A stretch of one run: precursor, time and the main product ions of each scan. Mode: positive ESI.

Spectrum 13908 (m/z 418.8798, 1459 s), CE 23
(90.9762,999); (163.9488,929); (348.4196,893); (57.0358,876)

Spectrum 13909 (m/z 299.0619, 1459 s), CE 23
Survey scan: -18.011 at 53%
(299.0626,999); (126.6598,498); (89.8066,433); (57.4899,423); (178.3878,419); (55.5916,418); (56.3372,411); (133.6343,399); (57.9939,388); (74.7679,385)

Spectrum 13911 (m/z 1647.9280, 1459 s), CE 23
(354.4169,999); (1248.2124,904); (750.6078,898); (453.5738,830); (304.4370,825); (281.4031,790); (799.3382,781); (180.8541,763); (183.1128,760); (188.3465,759)

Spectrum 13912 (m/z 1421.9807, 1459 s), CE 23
(1421.9773,999); (830.0375,240); (1014.2884,239); (1144.6483,232); (1077.0031,222); (882.5475,221); (210.9286,209); (208.1628,205)

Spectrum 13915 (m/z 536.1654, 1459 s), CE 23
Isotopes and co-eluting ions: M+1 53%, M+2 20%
(299.0616,999); (415.0368,464); (503.1044,250); (281.0512,173); (259.0812,170); (151.1890,156); (100.0638,152); (73.9468,150); (142.1093,149); (161.1364,142)

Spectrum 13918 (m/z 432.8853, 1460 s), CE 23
(208.3372,999); (75.0035,976); (65.6443,948); (149.5175,882); (53.6773,869)

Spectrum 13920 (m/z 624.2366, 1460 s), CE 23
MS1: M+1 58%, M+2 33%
(225.0430,999); (283.3553,916); (79.9278,811); (318.9290,806); (556.1910,776); (411.6853,771); (594.0365,724); (163.0076,718)

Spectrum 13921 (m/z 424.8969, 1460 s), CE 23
(57.9425,999); (109.0858,866); (68.0326,789)

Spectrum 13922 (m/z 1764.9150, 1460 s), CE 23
(225.6534,999); (438.6048,959); (224.8105,955); (172.4623,952); (160.0561,791)

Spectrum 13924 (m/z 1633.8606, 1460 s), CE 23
(1240.3137,999); (970.0579,989); (618.0602,975); (239.3599,971); (165.6828,968); (203.1299,930); (314.8081,905); (237.1206,897); (245.3241,873)

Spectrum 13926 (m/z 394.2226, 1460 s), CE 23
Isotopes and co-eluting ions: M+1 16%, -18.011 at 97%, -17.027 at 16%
(187.0460,999); (287.7538,954); (156.0552,913)

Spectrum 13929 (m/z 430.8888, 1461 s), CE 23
(361.0282,999); (276.1030,367); (254.9164,365); (105.1362,365); (193.1704,358); (296.8151,344)

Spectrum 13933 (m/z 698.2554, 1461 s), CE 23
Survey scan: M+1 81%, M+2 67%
(295.1029,999); (369.1224,925); (239.0951,722); (400.0291,367); (221.0840,331); (312.2509,326); (363.9468,322)

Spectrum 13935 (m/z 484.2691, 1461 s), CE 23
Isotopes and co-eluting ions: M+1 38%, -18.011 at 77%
(484.2748,999); (443.3220,764); (255.8185,692); (394.4812,658); (419.8257,644); (347.1160,635); (358.6558,592); (310.2675,589)

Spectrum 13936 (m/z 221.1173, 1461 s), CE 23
(221.1170,999); (90.9767,463); (86.0356,91); (61.9721,82); (78.0658,71); (166.8631,62)

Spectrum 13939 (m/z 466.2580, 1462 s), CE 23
(359.7238,999); (404.2174,949); (399.0170,853); (170.8733,794); (71.0816,770); (141.9562,766); (442.5222,751); (56.8960,740); (330.0146,722)

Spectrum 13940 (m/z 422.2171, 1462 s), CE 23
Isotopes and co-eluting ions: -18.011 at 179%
(164.1168,999); (120.9374,851); (70.9236,847); (110.0185,842); (180.2186,825); (89.8875,815); (283.0219,814); (294.0929,811); (84.0445,782)

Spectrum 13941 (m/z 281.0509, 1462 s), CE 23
(281.0513,999); (202.0658,598); (74.8989,424); (248.8073,413); (55.0822,320)

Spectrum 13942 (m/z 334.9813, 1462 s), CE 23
(205.0235,999); (322.0645,388); (88.9781,387); (176.2738,373); (56.8043,346); (59.5445,326); (215.4813,320)

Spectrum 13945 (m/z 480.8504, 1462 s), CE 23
(350.8916,999); (353.3051,855); (420.9253,773); (406.4242,735); (272.2347,734)

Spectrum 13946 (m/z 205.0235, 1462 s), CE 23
(205.0230,999); (88.9780,110); (52.9609,102); (195.0813,88); (119.0096,86)

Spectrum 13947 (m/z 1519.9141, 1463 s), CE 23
(1500.8751,999); (715.7776,962); (255.8257,937); (208.4955,919); (346.0575,908); (479.7405,859); (331.4924,813)

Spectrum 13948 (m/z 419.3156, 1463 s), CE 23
(282.9043,999); (190.9726,693); (350.8916,663); (309.6750,653); (90.9768,618); (362.6876,605); (195.2384,586); (358.3491,576); (55.9920,549)

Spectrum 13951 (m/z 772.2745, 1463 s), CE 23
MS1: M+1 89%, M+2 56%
(295.1040,999); (412.0471,968); (106.0330,833); (211.9287,791); (724.9805,774); (379.6661,774); (429.0823,765)

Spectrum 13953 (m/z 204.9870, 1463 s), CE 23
(204.9872,999); (88.9781,219); (82.1037,121)

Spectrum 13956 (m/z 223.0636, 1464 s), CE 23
(223.0638,999); (202.0656,156); (87.0952,134); (60.8968,106)

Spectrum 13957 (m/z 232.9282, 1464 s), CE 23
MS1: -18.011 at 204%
(214.9172,999); (232.9294,810); (53.9096,550); (53.9893,545)

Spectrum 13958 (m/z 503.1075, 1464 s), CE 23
(299.0617,999); (415.0367,791); (149.0450,370); (309.9692,249); (281.0522,231); (414.3201,215); (89.0023,197); (383.2725,184)

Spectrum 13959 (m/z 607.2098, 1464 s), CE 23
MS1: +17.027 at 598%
(99.5804,999); (96.4539,924); (501.4296,922); (118.5981,913); (457.9123,910); (448.2863,896); (130.3640,882); (80.1285,864); (87.4977,858); (81.7391,851)

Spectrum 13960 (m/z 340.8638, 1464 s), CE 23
(173.0959,999); (116.1152,548); (301.8278,528); (119.8871,468); (79.0348,463); (309.0435,461); (110.0490,455); (198.0641,446); (260.0323,440); (102.9510,438)

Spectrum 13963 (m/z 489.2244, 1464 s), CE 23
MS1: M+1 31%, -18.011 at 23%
(489.2249,999); (400.9859,70); (177.9944,63); (137.0824,62); (214.0776,61); (134.0559,58); (92.8834,58); (69.9065,56); (408.1678,56); (74.0165,55)

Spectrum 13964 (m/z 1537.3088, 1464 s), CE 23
(978.0483,999); (176.6762,965); (152.1162,921); (785.2249,852); (170.2900,834); (1286.4080,833)

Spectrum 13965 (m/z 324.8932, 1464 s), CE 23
(196.3831,999); (73.4427,928); (312.0989,926); (110.7598,880); (115.4731,876); (278.8749,830)

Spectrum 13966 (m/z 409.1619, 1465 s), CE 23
(409.1620,999); (363.3408,363); (323.8773,340); (162.8548,335); (390.8270,330); (183.0417,316); (381.3509,305); (116.8584,283)

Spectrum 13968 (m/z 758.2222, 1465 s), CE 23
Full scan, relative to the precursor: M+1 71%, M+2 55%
(299.0616,999); (429.0882,522); (355.0700,468); (503.1067,457); (415.0364,365); (359.0281,303); (281.0507,296); (239.0949,148); (221.0847,104); (225.0435,88)

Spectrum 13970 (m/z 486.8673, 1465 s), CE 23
(164.8458,999); (433.4519,889); (54.9939,806); (71.0348,794); (74.9199,790)

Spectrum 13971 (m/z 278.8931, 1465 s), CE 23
(161.9080,999); (230.0730,965); (120.8674,930)

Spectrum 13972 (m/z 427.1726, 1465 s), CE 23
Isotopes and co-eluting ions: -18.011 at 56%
(427.1722,999); (68.0502,168); (418.4559,156); (108.0005,152)

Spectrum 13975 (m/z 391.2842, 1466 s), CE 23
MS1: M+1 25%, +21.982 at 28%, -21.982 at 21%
(104.1043,999); (87.1083,985); (84.0779,973); (50.9579,934); (102.8508,924); (58.9108,915); (212.8412,904); (250.8989,875); (184.9373,870)

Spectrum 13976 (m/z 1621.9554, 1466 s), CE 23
(1621.9705,999); (1270.8511,275); (309.6480,269); (228.9373,267); (1353.9922,252); (461.1401,238)

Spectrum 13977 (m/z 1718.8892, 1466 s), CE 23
(1187.6687,999); (228.7041,949); (1143.9041,945); (576.5447,931); (387.8813,930); (1358.2876,901); (515.5406,883); (213.8484,859)

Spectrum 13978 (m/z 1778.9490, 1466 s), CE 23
(388.4975,999); (1252.7300,973); (1262.6091,957); (274.6560,944); (724.5602,907); (219.2229,892); (1039.5536,874); (607.3928,842); (154.9043,831); (432.7063,816)

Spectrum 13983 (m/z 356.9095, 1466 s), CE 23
(287.0067,999); (275.8200,616); (53.0192,607); (340.9900,551)

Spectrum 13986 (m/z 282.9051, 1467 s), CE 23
(203.0855,999); (149.1612,212)

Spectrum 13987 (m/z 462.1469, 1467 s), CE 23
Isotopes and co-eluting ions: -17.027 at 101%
(138.0029,999); (268.8470,990); (296.8425,878); (224.9266,877); (403.2747,876); (277.1103,869); (130.8240,854); (244.7808,827); (347.9477,827)

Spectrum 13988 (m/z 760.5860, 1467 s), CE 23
(299.0620,999); (431.0869,576); (505.1055,529); (300.0624,506); (301.0587,472); (281.0520,358); (417.0358,323); (184.0737,312); (355.0708,284); (415.0375,277)

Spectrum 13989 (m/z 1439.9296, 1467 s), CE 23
(1086.4672,999); (203.2006,999); (224.1442,892); (486.2930,882); (608.1010,841); (340.8715,826); (299.1189,779)

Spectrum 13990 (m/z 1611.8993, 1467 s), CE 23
(184.6765,999); (219.8183,922); (488.1133,885); (404.9531,850); (273.2795,849); (155.8213,802)

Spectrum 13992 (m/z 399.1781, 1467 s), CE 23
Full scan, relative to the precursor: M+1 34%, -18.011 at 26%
(399.1775,999); (218.0770,25); (150.9277,23); (130.1544,23); (154.8300,21); (203.0568,19)

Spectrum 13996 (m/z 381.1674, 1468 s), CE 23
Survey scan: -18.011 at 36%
(381.1670,999); (79.0572,56); (180.9304,55); (51.9139,53); (91.9367,51)

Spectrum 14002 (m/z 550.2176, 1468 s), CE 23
(78.8775,999); (381.4524,990); (84.9939,911); (139.9408,894); (453.7233,853); (126.8785,819)

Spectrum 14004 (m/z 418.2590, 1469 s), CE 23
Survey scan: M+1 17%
(90.9766,999); (105.0824,812); (334.9684,770); (141.8635,759)

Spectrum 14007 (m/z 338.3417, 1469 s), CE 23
(338.3435,999); (202.0887,753); (108.9201,537); (131.8711,504); (328.7903,451); (54.0728,389)

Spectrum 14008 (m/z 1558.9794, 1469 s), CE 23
(984.3734,999); (1344.8091,920); (591.5650,889); (678.3085,871); (252.2632,820); (523.9951,816); (978.2551,812); (181.2094,749)

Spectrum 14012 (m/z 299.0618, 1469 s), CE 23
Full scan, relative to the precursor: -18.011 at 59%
(299.0620,999); (225.1275,503); (112.1352,407); (113.8893,372); (218.0975,349); (194.9226,336)

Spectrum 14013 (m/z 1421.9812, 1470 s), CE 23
(1421.9713,999); (1115.3865,236); (201.0852,200); (442.1628,190); (601.5907,179)

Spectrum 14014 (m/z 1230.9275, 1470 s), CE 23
(200.3715,999); (297.1556,988); (935.1103,911); (147.8953,885); (150.7968,882); (278.3612,848); (255.3394,808)

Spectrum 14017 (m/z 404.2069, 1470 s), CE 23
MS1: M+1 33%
(196.8192,999); (157.8060,971); (210.7658,952); (366.8095,944); (175.2186,927)

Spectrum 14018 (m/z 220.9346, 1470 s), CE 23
(90.9767,999); (88.9781,170); (94.1202,165); (133.0095,161); (116.1401,159); (102.8501,140)

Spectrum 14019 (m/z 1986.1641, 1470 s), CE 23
(1099.4733,999); (752.4442,964); (310.7068,895)

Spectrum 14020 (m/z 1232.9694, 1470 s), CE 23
(284.2606,999); (340.0741,945); (676.2301,855); (1215.7695,854); (1216.2836,846); (635.8268,844); (677.4659,839); (775.6709,790); (312.9652,774)

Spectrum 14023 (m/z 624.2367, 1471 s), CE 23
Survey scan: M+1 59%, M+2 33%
(295.1030,999); (562.5161,475); (239.0945,466); (86.0464,455); (568.6035,443); (491.0534,419); (134.1423,414); (117.0378,412); (211.8824,411); (186.7866,410)

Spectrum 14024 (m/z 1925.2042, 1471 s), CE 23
(855.6616,999); (992.1094,959); (456.0721,867); (253.5006,834); (470.1732,824); (220.6422,820); (292.3957,815); (700.8940,796)

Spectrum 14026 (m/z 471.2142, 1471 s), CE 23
(471.2148,999); (294.8697,166); (54.0613,147)

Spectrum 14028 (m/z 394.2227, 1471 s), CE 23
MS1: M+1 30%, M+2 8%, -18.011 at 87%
(156.1879,999); (106.0770,979); (276.9443,942)

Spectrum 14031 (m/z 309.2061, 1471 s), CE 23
(56.8716,999); (100.4641,998); (80.3752,986); (147.9610,979); (112.7816,966); (135.2876,961); (140.5000,929); (88.7609,927); (145.7411,916); (62.6696,904)

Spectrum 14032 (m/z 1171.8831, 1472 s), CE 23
(763.2074,999); (245.4325,938); (220.8903,908); (162.3751,897); (159.4899,893); (160.7523,881)

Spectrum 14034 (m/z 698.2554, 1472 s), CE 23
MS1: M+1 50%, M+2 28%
(295.1035,999); (369.1219,733); (239.0951,548); (221.0845,474); (225.0428,381); (299.0616,369); (535.7856,334); (638.3815,293); (178.1244,287); (110.0027,277)

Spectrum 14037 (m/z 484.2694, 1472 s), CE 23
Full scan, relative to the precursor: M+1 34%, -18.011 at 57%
(484.2752,999); (253.0806,501); (274.8506,491); (265.7913,483); (249.9919,437); (71.0744,418); (108.0467,390)

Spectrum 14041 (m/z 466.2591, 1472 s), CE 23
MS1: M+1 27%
(149.2324,999); (247.3735,893); (347.0137,862); (152.7626,826); (315.6173,808); (274.6402,804); (153.6675,796); (132.7074,795); (413.5266,788); (191.5014,787)

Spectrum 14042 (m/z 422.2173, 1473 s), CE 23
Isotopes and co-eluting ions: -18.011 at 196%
(89.6687,999); (89.6948,956); (389.4666,943); (361.6738,917); (60.4465,905); (109.2733,890); (350.5608,851); (352.3723,836); (99.6766,831); (83.3883,807)

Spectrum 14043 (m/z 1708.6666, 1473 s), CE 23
(1321.0247,999); (335.5544,956); (821.4262,946); (819.6206,945); (1607.1145,944); (1617.8175,924); (171.9230,907); (1651.9006,907); (1125.4473,898); (224.0521,897)

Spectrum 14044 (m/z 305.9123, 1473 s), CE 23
(50.0519,999); (125.8392,961); (66.0942,933); (239.2817,888); (130.1377,853); (206.1416,846); (205.8845,845); (88.1173,836)

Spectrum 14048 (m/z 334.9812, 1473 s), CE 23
(205.0230,999); (282.2686,611); (330.3574,558); (152.0654,554); (168.0722,553); (61.8995,540); (248.7834,539); (297.6893,503); (209.7693,478)

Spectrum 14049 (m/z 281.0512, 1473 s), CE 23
(281.0510,999); (113.0769,727); (116.0471,577); (236.0346,576); (185.1081,567); (54.9253,564); (113.9578,539); (272.9547,526)

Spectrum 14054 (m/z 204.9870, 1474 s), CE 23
(204.9870,999); (88.9781,189); (55.9319,86); (108.9941,82)

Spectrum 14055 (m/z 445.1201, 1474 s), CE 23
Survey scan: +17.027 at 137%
(202.0654,999); (359.0286,711); (429.0882,463); (405.4974,442); (250.7392,435); (173.8871,422); (171.7900,406)

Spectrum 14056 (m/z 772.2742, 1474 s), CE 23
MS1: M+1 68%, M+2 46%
(239.0958,999); (221.0847,962); (80.9480,724); (235.2970,679); (519.9895,651); (132.1384,576); (99.8724,561)

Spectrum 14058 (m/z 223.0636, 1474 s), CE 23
(223.0637,999); (177.0337,118)

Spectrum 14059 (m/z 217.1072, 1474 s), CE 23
(217.1064,999); (166.8922,241); (155.0698,207); (97.1138,188); (66.9489,178); (199.2410,177)

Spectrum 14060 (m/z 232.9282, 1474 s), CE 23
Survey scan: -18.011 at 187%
(96.9413,999); (214.9176,994); (94.0754,920); (216.0803,895); (232.9289,892); (75.0498,882); (87.8645,854); (165.8238,828)

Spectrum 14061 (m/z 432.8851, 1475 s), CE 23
(236.2564,999); (62.0362,959); (199.9720,940); (52.0030,929); (212.1016,925)

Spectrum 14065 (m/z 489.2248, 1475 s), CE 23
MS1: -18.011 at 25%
(489.2249,999); (365.3905,86); (365.4198,75); (279.8240,74); (259.7333,69); (201.0928,67); (352.2020,64); (318.1208,63)

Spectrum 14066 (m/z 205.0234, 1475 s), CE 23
(205.0234,999); (88.9782,180); (114.9280,116); (100.8593,107)

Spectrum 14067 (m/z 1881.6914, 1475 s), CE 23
(598.4924,999); (311.8399,930); (496.3674,926); (1100.9424,890); (535.3212,876); (392.8876,872); (351.7218,842); (379.6748,834); (165.7286,794); (175.6760,789)

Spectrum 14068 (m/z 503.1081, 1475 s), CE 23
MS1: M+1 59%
(299.0624,999); (415.0367,766); (167.0558,401); (281.0520,225); (141.9952,215); (344.9786,211); (154.1846,189); (179.8496,183)

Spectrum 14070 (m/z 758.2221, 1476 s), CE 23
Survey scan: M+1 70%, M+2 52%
(299.0616,999); (429.0884,614); (503.1073,534); (355.0695,469); (415.0368,407); (281.0510,290); (359.0287,283); (239.0951,173); (221.0845,133); (758.2218,100)

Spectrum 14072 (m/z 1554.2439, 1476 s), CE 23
(631.7870,999); (332.7627,922); (207.6911,842); (173.3443,782)

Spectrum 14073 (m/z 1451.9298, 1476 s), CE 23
(724.8638,999); (1205.4352,999)

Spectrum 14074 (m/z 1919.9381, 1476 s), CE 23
(1407.0743,999); (1879.0804,994); (503.2365,978); (409.5131,955); (1445.6910,919); (902.5701,906); (275.2319,887); (1627.5853,877); (208.0056,869); (253.2850,859)

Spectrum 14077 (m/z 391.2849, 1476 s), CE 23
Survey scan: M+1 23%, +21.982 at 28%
(210.0049,999); (123.0213,971); (175.0653,908); (54.9962,905); (57.0296,858); (80.9030,819)

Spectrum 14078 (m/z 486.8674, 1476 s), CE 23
(251.5197,999); (103.2584,920); (438.4855,837); (60.3201,819); (310.7455,798); (96.8084,769); (246.6048,747); (92.3514,745); (74.8363,727)

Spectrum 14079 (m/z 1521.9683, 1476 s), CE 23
(1521.9756,999); (717.8635,181); (280.8546,177); (263.0815,177); (1091.5310,175); (620.4336,175); (699.0259,173); (207.3749,163); (488.5420,159); (262.5181,155)

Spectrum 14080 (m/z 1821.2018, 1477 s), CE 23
(1201.4617,999); (324.7878,840)

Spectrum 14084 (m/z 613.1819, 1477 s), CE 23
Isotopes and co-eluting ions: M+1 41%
(357.0676,999); (356.0714,909); (358.0685,904); (88.9778,308); (606.5007,285); (355.0699,285); (592.4572,252); (178.7965,247)

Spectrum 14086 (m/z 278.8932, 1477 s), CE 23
(207.8894,999); (76.0886,924); (248.1070,835); (133.9261,817)

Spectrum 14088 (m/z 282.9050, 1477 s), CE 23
(170.1513,999); (155.1275,988); (280.9979,882); (243.7993,881); (99.0424,870); (238.1564,835)

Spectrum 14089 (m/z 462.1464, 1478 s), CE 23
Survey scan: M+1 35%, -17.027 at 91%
(387.9420,999); (241.0664,921); (371.0885,907); (98.9547,863); (348.3326,844)

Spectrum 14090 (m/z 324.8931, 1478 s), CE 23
(64.9774,999); (50.0552,756); (129.9020,743); (272.0822,728); (256.9045,705); (104.0579,650)

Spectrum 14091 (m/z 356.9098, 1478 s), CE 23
(73.0468,999); (196.0761,781)

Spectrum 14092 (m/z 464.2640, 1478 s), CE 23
(261.6733,999); (306.9218,891); (457.8818,857); (248.2027,845); (140.6312,819); (66.4077,741); (65.4347,737); (136.5117,699)

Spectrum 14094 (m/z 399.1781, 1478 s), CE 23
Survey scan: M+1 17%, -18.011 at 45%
(399.1779,999); (243.2868,28); (304.3106,22); (132.0581,21); (74.9196,20); (53.0603,20)

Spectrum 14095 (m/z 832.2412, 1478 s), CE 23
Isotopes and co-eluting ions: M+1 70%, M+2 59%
(355.0702,999); (299.0626,260); (429.0896,150); (239.0955,142); (281.0513,134); (221.0847,131); (503.1099,111); (415.0363,106); (489.0572,80); (359.0316,77)

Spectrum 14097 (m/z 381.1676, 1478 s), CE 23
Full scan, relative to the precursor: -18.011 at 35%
(381.1671,999); (326.9813,58); (127.9631,55); (260.8374,53); (77.8792,51); (110.9142,50); (59.0312,49)

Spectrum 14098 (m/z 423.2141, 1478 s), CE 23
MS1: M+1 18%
(423.2141,999); (410.9287,102); (157.8219,96); (225.2301,90); (208.1095,89); (187.8417,86)

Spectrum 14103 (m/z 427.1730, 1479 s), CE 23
(427.1725,999); (264.0490,170); (208.1200,163); (206.0939,144); (70.0362,141)

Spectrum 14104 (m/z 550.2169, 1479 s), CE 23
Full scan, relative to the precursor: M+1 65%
(385.7034,999); (476.4221,977); (89.0468,938); (129.9006,906); (539.9606,834); (111.9537,783); (453.9436,778)

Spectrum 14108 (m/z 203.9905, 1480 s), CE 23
(203.9908,999); (90.8629,153); (196.2458,145); (55.9513,137); (54.0055,129); (182.7867,129); (191.1515,128); (79.8943,127)

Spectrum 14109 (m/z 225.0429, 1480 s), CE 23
(225.0428,999); (61.8851,314)

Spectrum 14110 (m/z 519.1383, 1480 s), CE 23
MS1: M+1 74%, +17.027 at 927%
(203.0852,999); (299.0622,480); (141.1526,186); (286.8941,165); (82.9585,155)

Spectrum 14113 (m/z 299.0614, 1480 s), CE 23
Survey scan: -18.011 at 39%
(299.0623,999); (262.9147,639); (184.9692,574); (261.8680,551); (151.0494,530); (112.1498,527); (288.8889,516); (66.0917,500)

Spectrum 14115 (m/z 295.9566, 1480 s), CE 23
(76.0415,999); (138.9116,920); (185.9530,818); (67.0899,815); (65.0456,783)

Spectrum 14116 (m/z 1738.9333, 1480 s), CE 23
(456.4507,999); (286.9663,889); (1146.1276,855); (487.1690,774); (707.8643,742); (516.9287,739); (301.9810,737); (327.5494,732); (154.3351,682)

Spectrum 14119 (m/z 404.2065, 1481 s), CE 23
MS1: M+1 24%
(385.0546,999); (95.0788,961); (223.1901,946); (146.0121,920); (140.1510,866); (282.2346,808); (92.0315,791)

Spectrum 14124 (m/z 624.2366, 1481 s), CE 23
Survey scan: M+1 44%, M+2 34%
(295.1033,999); (369.1232,725); (239.0953,665); (524.0348,456); (103.0022,362); (203.8058,361)

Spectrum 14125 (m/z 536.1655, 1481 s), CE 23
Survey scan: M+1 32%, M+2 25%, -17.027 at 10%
(299.0616,999); (281.0512,554); (415.0352,421); (503.1074,321); (524.6468,204); (155.8869,179); (133.1175,173); (510.4968,166); (91.8669,165); (233.9331,160)

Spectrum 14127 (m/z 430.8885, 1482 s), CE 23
(361.0278,999); (292.1134,832); (248.0217,675)

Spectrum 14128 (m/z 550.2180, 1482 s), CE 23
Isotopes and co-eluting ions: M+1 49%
(284.0870,999); (287.5949,961); (67.1052,924); (189.3048,924); (84.1441,911); (416.5875,877); (154.9630,875); (170.9962,872); (138.5740,837); (222.4860,798)

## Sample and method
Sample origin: Homo sapiens
Instrument: Thermo Orbitrap Exploris 240
Preparation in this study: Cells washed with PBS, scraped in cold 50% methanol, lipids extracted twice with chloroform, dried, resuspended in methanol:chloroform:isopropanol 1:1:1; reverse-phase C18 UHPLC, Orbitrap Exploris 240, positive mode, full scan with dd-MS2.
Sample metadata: treatment: mock infection; time: 24 hours post infection; material: cultured fibroblast cells; strain: HFF-hTERT fibroblasts; sample source: Primary human fibroblast cells (HFF)
Study: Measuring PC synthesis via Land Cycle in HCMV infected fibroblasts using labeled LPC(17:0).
